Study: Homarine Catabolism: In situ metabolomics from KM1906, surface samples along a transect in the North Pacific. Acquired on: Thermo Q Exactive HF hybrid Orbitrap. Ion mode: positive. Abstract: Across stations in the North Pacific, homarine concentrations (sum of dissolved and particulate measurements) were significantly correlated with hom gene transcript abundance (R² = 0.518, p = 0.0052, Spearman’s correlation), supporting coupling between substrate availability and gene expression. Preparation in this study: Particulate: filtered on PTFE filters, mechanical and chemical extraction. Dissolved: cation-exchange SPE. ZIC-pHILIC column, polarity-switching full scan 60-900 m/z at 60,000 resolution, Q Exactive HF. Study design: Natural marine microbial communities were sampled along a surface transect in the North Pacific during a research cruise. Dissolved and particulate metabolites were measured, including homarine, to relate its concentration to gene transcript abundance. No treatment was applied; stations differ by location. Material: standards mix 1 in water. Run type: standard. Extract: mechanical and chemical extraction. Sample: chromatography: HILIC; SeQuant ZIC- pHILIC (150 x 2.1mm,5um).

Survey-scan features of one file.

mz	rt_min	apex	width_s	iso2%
139.988	2.00	1.6e5	154	-
128.071	2.00	1.5e5	6	-
343.296	2.00	1.1e5	32	-
144.102	2.01	1.5e5	9	-
80.050	2.06	2.9e5	14	-
102.092	2.11	4.2e5	11	-
114.092	2.12	1.6e6	9	-
195.123	2.12	2.4e5	6	-
92.037	2.14	1.1e6	250	-
130.086	2.15	1.5e6	8	-
181.026	2.18	2.3e5	6	-
202.180	2.21	5.0e5	6	-
73.011	2.21	1.4e5	5	-
118.032	2.23	7.3e6	5	5
90.038	2.23	4.0e6	5	4
239.139	2.23	1.4e6	5	-
318.166	2.23	1.3e6	4	-
284.197	2.23	1.0e6	5	-
132.102	2.23	3.1e5	5	-
159.059	2.23	2.1e5	5	-
134.081	2.23	1.7e5	5	-
247.167	2.24	3.5e6	6	-
223.046	2.24	1.9e6	5	7
268.104	2.24	1.2e6	5	11
204.087	2.24	1.1e6	4	-
177.040	2.24	6.0e5	4	-
249.145	2.24	3.8e5	4	-
299.062	2.24	3.1e5	4	-
186.076	2.24	3.1e5	4	-
151.097	2.24	2.4e5	4	-
195.006	2.24	1.6e5	3	-
344.120	2.24	1.3e5	4	-
167.037	2.24	1.3e5	3	-
168.123	2.24	1.1e5	4	-
124.087	2.26	2.6e6	6	-
205.035	2.26	4.5e5	4	-
165.114	2.26	2.1e5	43	-
86.061	2.28	2.7e5	108	-
104.071	2.29	1.9e6	250	-
62.061	2.29	2.9e5	34	-
225.207	2.29	1.7e5	46	-
190.108	2.31	5.3e5	54	-
298.097	2.32	4.5e6	23	4
125.071	2.32	4.7e5	14	-
190.071	2.34	5.3e5	7	-
158.045	2.34	1.5e5	9	-
212.053	2.34	1.1e5	6	-
87.092	2.35	3.7e5	17	-
136.062	2.35	3.0e5	13	-
60.045	2.35	2.1e5	79	-
75.056	2.35	1.7e5	113	-
235.129	2.35	1.4e5	9	-
146.081	2.37	9.9e5	9	-
76.040	2.37	3.9e5	8	-
190.045	2.37	1.2e5	10	-
62.061	2.38	3.5e5	114	-
141.114	2.41	1.1e5	63	-
132.102	2.43	2.8e5	26	-
353.936	2.46	2.4e5	82	-
100.076	2.48	2.5e5	16	-
233.915	2.48	1.3e5	27	-
144.982	2.49	1.7e6	71	46
235.913	2.49	1.5e5	23	-
355.935	2.58	1.1e5	46	-
286.070	2.60	1.6e5	36	-
87.092	2.63	2.9e5	20	-
127.050	2.75	8.4e5	33	-
265.080	2.75	2.5e5	34	-
243.098	2.75	1.2e5	32	-
132.102	2.89	2.7e5	37	-
131.118	2.91	2.0e5	14	-
87.092	2.98	2.8e5	57	-
170.093	3.01	2.2e5	28	-
102.092	3.01	1.7e5	11	-
102.092	3.13	1.7e5	8	-
100.076	3.41	2.6e5	65	-
112.062	3.41	1.8e5	12	-
132.102	3.43	2.7e5	21	-
125.071	3.46	2.4e5	15	-
102.092	3.51	1.8e5	20	-
86.061	3.55	1.9e5	4	-
125.071	3.58	2.3e5	6	-
230.248	3.77	1.1e5	36	-
118.123	3.88	1.6e5	34	-
132.066	3.92	4.1e5	17	-
112.076	3.92	1.6e5	177	-
87.092	3.94	2.3e5	6	-
178.986	3.97	1.5e5	286	-
207.018	4.06	2.3e5	351	-
86.061	4.09	2.1e5	34	-
132.066	4.10	3.8e5	20	-
76.040	4.10	2.2e5	34	-
318.166	4.10	2.2e5	25	-
248.170	4.10	1.2e5	127	-
81.045	4.13	1.5e5	252	-
95.061	4.13	1.4e5	36	-
60.065	4.15	1.2e5	150	-
88.076	4.16	8.2e5	7	-
184.170	4.16	2.8e5	434	-
339.345	4.16	2.7e5	726	-
